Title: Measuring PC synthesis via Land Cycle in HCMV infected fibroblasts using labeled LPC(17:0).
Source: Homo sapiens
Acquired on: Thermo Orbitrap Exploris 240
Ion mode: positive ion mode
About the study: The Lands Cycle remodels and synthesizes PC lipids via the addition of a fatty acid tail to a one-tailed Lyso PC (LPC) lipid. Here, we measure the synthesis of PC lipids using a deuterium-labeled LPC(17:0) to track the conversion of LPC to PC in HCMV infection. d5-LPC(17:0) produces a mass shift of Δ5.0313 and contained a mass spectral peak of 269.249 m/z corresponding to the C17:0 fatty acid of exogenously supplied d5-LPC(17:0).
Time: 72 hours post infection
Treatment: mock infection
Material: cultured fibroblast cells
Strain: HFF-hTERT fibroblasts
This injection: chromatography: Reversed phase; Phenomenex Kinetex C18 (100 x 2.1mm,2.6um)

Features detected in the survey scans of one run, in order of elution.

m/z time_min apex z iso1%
382.695 2.08 4.6e4 - -
343.295 2.13 1.0e5 - -
277.180 2.13 7.1e4 - -
240.232 2.14 4.3e4 - -
265.156 2.15 1.0e5 - -
660.489 2.15 8.4e4 1 38
209.060 2.15 4.9e4 - -
614.447 2.15 4.3e4 - -
542.398 2.17 8.3e4 - -
599.436 2.17 7.3e4 - -
402.118 2.18 6.2e4 - -
249.182 2.22 3.0e5 1 18
285.094 2.22 6.8e4 - -
363.232 2.24 4.6e4 - -
445.237 2.26 7.7e4 - -
209.117 2.26 7.6e4 - -
208.206 2.26 5.7e4 - -
600.440 2.26 4.5e4 - -
594.161 2.28 6.6e4 1 47
409.237 2.28 6.5e4 1 35
223.064 2.28 5.4e4 - -
431.219 2.28 5.2e4 1 30
294.185 2.32 4.5e4 - -
234.162 2.39 1.1e5 - -
214.918 2.41 6.1e4 - -
265.180 2.41 4.6e4 - -
285.133 2.44 8.9e4 - -
556.275 2.44 6.1e4 - -
273.091 2.45 9.1e4 1 28
322.180 2.45 7.6e4 - -
307.248 2.47 6.9e4 - -
484.254 2.52 3.3e5 1 24
221.117 2.52 9.1e4 - -
732.546 2.55 3.4e5 - -
277.180 2.55 1.1e5 1 18
299.162 2.55 5.6e4 - -
395.206 2.55 4.6e4 - -
288.253 2.56 2.7e5 1 20
310.235 2.59 4.8e4 - -
733.550 2.65 1.4e5 - -
517.247 2.74 1.1e5 1 21
390.170 2.81 4.5e4 - -
790.588 2.84 1.4e5 1 44
200.201 2.87 2.7e5 1 17
237.185 2.87 8.0e4 - -
345.185 3.04 1.2e5 1 29
516.243 3.06 2.7e5 - -
752.515 3.06 4.6e4 1 46
209.117 3.10 7.4e4 - -
383.204 3.13 8.6e4 - -
708.489 3.13 5.4e4 1 60
620.437 3.17 6.1e4 - -
848.629 3.17 6.0e4 - -
664.463 3.18 7.2e4 - -
361.222 3.18 5.7e4 - -
301.141 3.24 6.9e4 - -
400.254 3.24 6.7e4 - -
371.163 3.26 8.0e4 - -
357.147 3.26 6.4e4 - -
332.331 3.28 5.0e4 - -
399.251 3.29 2.9e5 - -
500.277 3.29 5.0e4 - -
576.411 3.33 6.0e4 1 32
400.306 3.46 8.7e4 - -
356.280 3.51 6.0e4 - -
425.215 3.94 1.6e5 - -
494.324 3.98 9.5e4 1 28
329.159 3.98 5.0e4 - -
403.233 4.10 1.2e5 - -
504.353 4.10 4.8e4 - -
302.305 4.13 7.1e4 - -
527.296 4.17 1.5e5 - -
522.319 4.18 6.0e4 - -
385.178 4.20 8.8e4 - -
361.274 4.21 1.9e5 - -
471.379 4.21 5.7e4 - -
568.339 4.21 4.3e4 - -
544.340 4.22 1.3e5 - -
412.342 4.22 6.1e4 - -
524.275 4.24 4.1e5 1 32
385.274 4.24 1.4e5 1 38
548.275 4.25 2.7e5 1 27
546.257 4.25 2.1e5 1 27
570.257 4.25 1.2e5 1 34
608.227 4.25 5.1e4 - -
555.291 4.26 4.5e4 - -
532.340 4.26 4.5e4 - -
520.340 4.28 5.5e4 1 36
490.293 4.29 1.8e5 1 31
349.274 4.29 4.8e4 - -
466.293 4.31 1.8e5 - -
362.277 4.31 5.2e4 - -
509.343 4.32 9.1e4 - -
311.179 4.32 8.2e4 - -
534.257 4.32 7.2e4 - -
644.494 4.32 4.6e4 - -
512.275 4.33 1.2e5 - -
488.275 4.33 1.2e5 - -
510.257 4.33 7.7e4 - -
399.358 4.33 7.3e4 - -
702.400 4.33 4.3e4 - -
573.338 4.33 4.3e4 - -
311.294 4.35 4.8e4 - -
508.340 4.36 3.7e5 - -
574.251 4.36 7.8e4 1 33
576.270 4.36 6.9e4 - -
325.274 4.36 6.3e4 - -
296.295 4.36 5.7e4 - -
315.174 4.37 4.2e5 - -
554.287 4.37 1.4e5 - -
531.291 4.37 7.6e4 - -
277.180 4.37 6.9e4 - -
372.159 4.37 6.2e4 - -
600.468 4.37 6.0e4 - -
702.536 4.37 5.4e4 - -
467.296 4.37 5.4e4 - -
552.269 4.39 1.4e5 - -
387.289 4.39 1.1e5 - -
572.334 4.39 1.1e5 - -
360.362 4.39 5.0e4 - -
513.371 4.40 1.1e5 - -
556.442 4.40 7.9e4 - -
389.269 4.40 6.1e4 1 34
530.288 4.41 2.3e5 - -
346.332 4.41 5.0e4 - -
550.290 4.43 1.4e5 1 46
316.178 4.43 9.7e4 - -
658.509 4.43 7.0e4 - -
512.416 4.43 6.2e4 - -
400.342 4.43 5.6e4 - -
548.335 4.43 5.0e4 - -
528.308 4.44 3.0e5 1 31
228.232 4.44 2.4e5 - -
209.117 4.44 1.8e5 - -
273.091 4.44 1.3e5 - -
572.272 4.46 8.1e4 - -
625.423 4.46 7.3e4 1 56
516.270 4.46 4.3e4 - -
620.392 4.47 2.1e5 1 37
536.335 4.47 1.3e5 1 25
468.389 4.47 5.8e4 - -
696.444 4.47 4.3e4 - -
316.321 4.48 8.7e4 - -
285.242 4.48 8.2e4 - -
606.376 4.48 7.2e4 - -
518.288 4.48 5.1e4 - -
896.462 4.50 1.6e5 1 61
325.235 4.50 1.2e5 - -
494.288 4.50 5.7e4 - -
614.483 4.51 7.6e4 - -
580.361 4.51 6.3e4 - -
336.326 4.52 1.4e5 1 28
546.355 4.52 1.2e5 1 36
653.454 4.54 7.3e4 - -
402.394 4.54 5.5e4 - -
548.272 4.55 1.6e5 - -
363.289 4.55 1.4e5 - -
377.326 4.55 6.4e4 - -
746.562 4.55 4.7e4 - -
570.457 4.57 9.8e4 - -
556.303 4.57 9.1e4 - -
578.285 4.57 6.0e4 - -
598.350 4.57 4.6e4 - -
501.371 4.58 7.6e4 - -
426.358 4.58 6.4e4 - -
394.353 4.59 6.9e4 - -
319.284 4.59 6.7e4 - -
608.392 4.61 2.8e5 1 36
648.423 4.61 2.8e5 1 39
524.334 4.61 1.7e5 1 21
438.379 4.61 1.3e5 - -
594.376 4.61 8.7e4 - -
239.052 4.61 6.8e4 - -
364.293 4.61 5.0e4 - -
358.368 4.62 2.3e5 - -
339.289 4.62 1.8e5 1 28
503.294 4.62 1.2e5 - -
526.431 4.62 1.0e5 - -
291.081 4.62 9.2e4 - -
251.047 4.62 8.7e4 - -
240.060 4.62 4.9e4 - -
213.037 4.63 3.4e5 1 15
527.387 4.65 1.5e5 1 26
225.037 4.65 1.4e5 - -
583.324 4.65 6.4e4 - -
639.439 4.65 4.5e4 - -
352.321 4.66 1.3e5 - -
226.045 4.66 9.2e4 - -
623.316 4.66 5.4e4 - -
482.405 4.68 7.1e4 - -
389.305 4.68 6.3e4 - -
359.371 4.68 6.2e4 - -
469.220 4.68 5.0e4 - -
253.068 4.69 6.8e4 - -
212.029 4.69 4.5e4 - -
250.086 4.70 1.4e5 1 18
508.303 4.70 1.1e5 - -
524.361 4.70 5.7e4 - -
552.267 4.70 4.7e4 - -
652.418 4.70 4.4e4 - -
